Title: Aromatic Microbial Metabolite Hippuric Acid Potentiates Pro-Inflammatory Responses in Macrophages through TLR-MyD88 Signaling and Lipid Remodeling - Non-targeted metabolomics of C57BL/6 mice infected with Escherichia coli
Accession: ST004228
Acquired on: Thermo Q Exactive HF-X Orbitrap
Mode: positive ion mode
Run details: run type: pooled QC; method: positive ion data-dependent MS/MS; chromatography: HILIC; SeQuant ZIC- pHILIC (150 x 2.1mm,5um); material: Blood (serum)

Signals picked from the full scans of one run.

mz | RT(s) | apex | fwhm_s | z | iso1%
212.1015 | 438 | 1.7e6 | 75 | - | -
140.0685 | 438 | 1.4e6 | 12 | - | -
134.0581 | 438 | 1.1e6 | 6 | - | -
212.1031 | 438 | 8.3e5 | 17 | - | -
212.1046 | 438 | 5.3e5 | 13 | - | -
329.1746 | 438 | 3.4e5 | 10 | - | -
178.1190 | 439 | 7.7e6 | 7 | 1 | 5
250.1401 | 439 | 2.8e6 | 5 | 1 | 10
212.0906 | 439 | 1.1e6 | 13 | - | -
147.0477 | 439 | 1.1e6 | 7 | - | -
155.0430 | 439 | 9.6e5 | 6 | - | -
235.1657 | 439 | 9.0e5 | 9 | - | -
138.0553 | 439 | 6.5e5 | 7 | - | -
159.1132 | 439 | 6.1e5 | 11 | - | -
265.1146 | 439 | 4.5e5 | 4 | - | -
155.1183 | 439 | 4.5e5 | 16 | - | -
116.0477 | 439 | 3.2e5 | 15 | - | -
164.0743 | 439 | 1.4e6 | 8 | - | -
120.0908 | 439 | 1.0e6 | 10 | - | -
116.0606 | 439 | 6.8e5 | 4 | - | -
87.0556 | 439 | 3.1e5 | 11 | - | -
70.0653 | 440 | 5.3e6 | 4 | - | -
116.0738 | 440 | 1.8e6 | 3 | - | -
248.1245 | 440 | 1.4e6 | 7 | - | -
116.0749 | 440 | 1.3e6 | 13 | - | -
162.0505 | 440 | 8.3e5 | 12 | - | -
418.1573 | 440 | 5.6e5 | 12 | - | -
118.0941 | 440 | 3.6e5 | 4 | - | -
133.0738 | 440 | 3.4e5 | 7 | - | -
116.0812 | 441 | 1.4e6 | 5 | - | -
116.0542 | 441 | 1.2e6 | 3 | - | -
119.0926 | 441 | 3.5e5 | 3 | - | -
80.9481 | 441 | 3.1e5 | 19 | - | -
116.0548 | 442 | 9.2e5 | 6 | - | -
262.1289 | 442 | 6.0e5 | 9 | - | -
302.1601 | 442 | 4.0e5 | 8 | - | -
707.0765 | 442 | 3.4e5 | 14 | - | -
282.1468 | 443 | 4.3e5 | 9 | - | -
212.1135 | 443 | 3.5e5 | 33 | - | -
111.0920 | 443 | 3.0e6 | 71 | - | -
122.0820 | 443 | 2.2e6 | 7 | - | -
113.0349 | 443 | 5.8e5 | 10 | - | -
75.0758 | 444 | 2.4e6 | 13 | - | -
240.1095 | 444 | 1.6e6 | 13 | 1 | 15
203.1395 | 444 | 8.5e5 | 12 | - | -
198.0893 | 444 | 3.9e5 | 7 | - | -
149.0237 | 445 | 6.0e6 | 4 | - | -
117.0678 | 445 | 2.4e6 | 7 | - | -
709.0740 | 445 | 1.0e6 | 12 | - | -
121.0876 | 445 | 8.1e5 | 9 | - | -
194.0485 | 445 | 6.3e5 | 15 | - | -
719.0589 | 445 | 4.2e5 | 15 | - | -
717.0620 | 446 | 1.1e6 | 12 | - | -
179.0409 | 446 | 5.7e5 | 10 | - | -
177.0438 | 446 | 4.9e5 | 10 | - | -
338.0504 | 446 | 4.5e5 | 10 | - | -
713.0680 | 447 | 2.3e6 | 13 | 1 | 11
711.0709 | 447 | 2.2e6 | 13 | - | -
124.0890 | 447 | 5.7e5 | 8 | - | -
340.0475 | 447 | 4.8e5 | 12 | - | -
116.4350 | 447 | 4.8e5 | 8 | - | -
155.0107 | 447 | 3.8e5 | 6 | - | -
202.0825 | 447 | 3.4e5 | 7 | - | -
232.1378 | 447 | 3.1e5 | 6 | - | -
116.0759 | 448 | 8.7e5 | 10 | - | -
157.0975 | 448 | 5.8e5 | 16 | - | -
141.0913 | 448 | 4.3e5 | 73 | - | -
122.0956 | 448 | 4.0e5 | 10 | - | -
285.0834 | 449 | 1.1e6 | 7 | - | -
116.0780 | 449 | 1.1e6 | 10 | - | -
115.7072 | 449 | 8.9e5 | 9 | - | -
116.4361 | 449 | 8.8e5 | 5 | - | -
172.1700 | 449 | 5.1e5 | 13 | - | -
121.0813 | 449 | 4.5e6 | 14 | - | -
153.0410 | 449 | 1.9e6 | 7 | - | -
231.1344 | 449 | 1.6e6 | 11 | - | -
237.1482 | 449 | 5.1e5 | 10 | - | -
160.0971 | 449 | 3.7e5 | 7 | - | -
114.0553 | 449 | 3.5e5 | 19 | - | -
273.1084 | 450 | 1.0e6 | 7 | - | -
71.0687 | 450 | 4.5e5 | 13 | - | -
327.1588 | 451 | 2.5e6 | 13 | 1 | 12
116.0808 | 452 | 1.9e6 | 5 | - | -
122.0878 | 452 | 8.9e5 | 3 | - | -
391.2848 | 452 | 4.3e5 | 15 | - | -
651.1467 | 453 | 5.5e5 | 24 | - | -
169.1227 | 453 | 3.8e5 | 20 | - | -
98.0603 | 453 | 3.0e5 | 27 | - | -
190.1441 | 453 | 7.2e5 | 12 | - | -
697.2124 | 453 | 5.8e5 | 9 | - | -
157.1704 | 453 | 4.7e5 | 38 | - | -
288.1445 | 453 | 3.5e5 | 16 | - | -
540.2725 | 453 | 3.5e5 | 13 | 2 | 89
130.1594 | 454 | 4.4e6 | 18 | 1 | 10
100.0760 | 454 | 1.6e6 | 16 | - | -
116.0609 | 454 | 1.1e6 | 9 | - | -
178.1191 | 454 | 7.4e5 | 7 | - | -
116.0817 | 454 | 7.3e5 | 5 | - | -
163.0757 | 454 | 4.1e5 | 27 | - | -
143.0819 | 455 | 4.6e6 | 4 | - | -
279.1014 | 455 | 9.9e5 | 8 | - | -
155.0706 | 455 | 3.3e5 | 69 | - | -
149.0237 | 456 | 6.6e6 | 12 | - | -
160.1337 | 457 | 4.6e6 | 4 | - | -
162.0958 | 457 | 6.6e5 | 4 | - | -
84.0810 | 457 | 4.7e5 | 7 | - | -
134.0815 | 457 | 4.2e5 | 9 | - | -
126.1029 | 457 | 3.7e5 | 13 | - | -
128.0709 | 457 | 3.0e5 | 14 | - | -
192.0660 | 458 | 7.8e5 | 7 | - | -
95.0606 | 458 | 6.6e5 | 78 | - | -
244.1184 | 458 | 3.7e5 | 18 | - | -
202.0715 | 458 | 3.3e5 | 8 | - | -
135.1019 | 458 | 7.1e6 | 4 | - | -
284.1973 | 458 | 1.4e6 | 27 | 1 | 15
237.1239 | 458 | 3.9e5 | 9 | - | -
105.0338 | 459 | 3.6e5 | 14 | - | -
191.0582 | 460 | 4.4e6 | 7 | 1 | 8
171.1503 | 460 | 8.2e5 | 4 | - | -
146.0605 | 460 | 7.1e5 | 9 | - | -
133.0863 | 460 | 4.1e5 | 31 | - | -
125.0713 | 460 | 3.7e5 | 15 | - | -
633.1803 | 460 | 3.2e5 | 2 | - | -
207.0530 | 460 | 3.0e5 | 6 | - | -
135.1019 | 461 | 7.0e6 | 27 | - | -
191.0180 | 461 | 8.9e5 | 8 | - | -
116.1072 | 461 | 6.2e5 | 20 | - | -
126.0917 | 461 | 5.4e5 | 13 | - | -
172.0971 | 461 | 4.7e5 | 18 | - | -
96.0685 | 461 | 3.7e5 | 2 | - | -
378.1402 | 461 | 3.6e5 | 7 | - | -
180.0872 | 461 | 3.3e5 | 9 | - | -
330.1704 | 461 | 3.2e5 | 8 | - | -
205.1188 | 462 | 5.8e5 | 22 | - | -
210.0626 | 462 | 3.2e5 | 6 | - | -
332.1709 | 462 | 3.0e5 | 11 | - | -
146.1179 | 462 | 7.3e6 | 3 | - | -
162.1085 | 462 | 5.7e6 | 5 | - | -
337.0645 | 462 | 5.6e5 | 6 | - | -
171.0901 | 462 | 4.8e5 | 5 | - | -
193.1341 | 462 | 4.7e5 | 6 | - | -
60.0810 | 462 | 4.7e5 | 8 | - | -
59.0731 | 462 | 4.0e5 | 5 | - | -
445.1206 | 462 | 3.5e5 | 34 | - | -
257.1533 | 463 | 2.6e6 | 24 | - | -
162.1001 | 463 | 1.5e6 | 5 | - | -
85.0286 | 463 | 9.7e5 | 10 | - | -
171.1559 | 463 | 8.3e5 | 7 | - | -
107.0706 | 463 | 7.7e5 | 162 | - | -
165.1206 | 463 | 6.9e5 | 11 | - | -
304.2487 | 463 | 6.5e5 | 151 | - | -
226.1078 | 463 | 4.1e5 | 23 | - | -
213.0000 | 463 | 3.6e5 | 10 | - | -
147.0769 | 463 | 3.2e5 | 10 | - | -
224.1286 | 464 | 4.2e6 | 85 | - | -
163.1100 | 464 | 3.4e6 | 13 | - | -
136.1053 | 464 | 6.3e5 | 25 | - | -
104.1073 | 464 | 4.7e5 | 9 | - | -
156.0330 | 464 | 3.5e5 | 10 | - | -
89.0793 | 464 | 3.1e5 | 15 | - | -
170.1632 | 465 | 4.8e6 | 11 | - | -
102.0916 | 465 | 3.3e6 | 13 | - | -
247.1293 | 465 | 2.6e6 | 9 | - | -
162.7145 | 465 | 1.7e6 | 7 | - | -
84.0810 | 465 | 1.3e6 | 9 | - | -
334.1866 | 465 | 6.0e5 | 9 | - | -
109.0763 | 465 | 4.6e5 | 13 | - | -
107.0858 | 465 | 4.4e5 | 7 | - | -
193.9983 | 465 | 3.5e5 | 6 | - | -
111.0444 | 465 | 3.0e5 | 6 | - | -
147.1212 | 465 | 1.5e6 | 5 | - | -
111.1481 | 465 | 1.4e6 | 12 | - | -
240.1428 | 465 | 7.1e5 | 24 | - | -
59.0731 | 465 | 5.7e5 | 5 | - | -
313.1762 | 465 | 5.3e5 | 19 | - | -
148.0431 | 465 | 4.1e5 | 9 | - | -
419.1390 | 465 | 4.1e5 | 11 | - | -
229.1440 | 465 | 3.5e5 | 11 | - | -
226.1291 | 465 | 3.4e5 | 11 | - | -
103.0393 | 466 | 3.7e6 | 13 | - | -
172.1664 | 466 | 2.2e6 | 9 | - | -
161.5134 | 466 | 1.7e6 | 5 | - | -
58.0653 | 466 | 1.6e6 | 13 | - | -
160.1295 | 466 | 1.1e6 | 5 | - | -
170.5192 | 466 | 1.1e6 | 6 | - | -
171.8226 | 466 | 9.5e5 | 8 | - | -
58.0646 | 466 | 7.9e5 | 14 | - | -
161.1308 | 466 | 5.4e5 | 13 | - | -
64.1022 | 466 | 3.9e5 | 13 | - | -
171.1657 | 467 | 4.9e6 | 6 | - | -
171.1749 | 467 | 2.1e6 | 11 | - | -
171.1870 | 467 | 2.0e6 | 9 | - | -
162.1014 | 467 | 1.8e6 | 7 | - | -
162.1056 | 467 | 1.8e6 | 10 | - | -
162.7154 | 467 | 1.7e6 | 5 | - | -
162.1248 | 467 | 1.6e6 | 6 | - | -
171.1571 | 467 | 1.1e6 | 7 | - | -
171.1833 | 467 | 8.6e5 | 8 | - | -
171.1792 | 467 | 8.0e5 | 6 | - | -
419.1608 | 467 | 6.1e5 | 12 | - | -
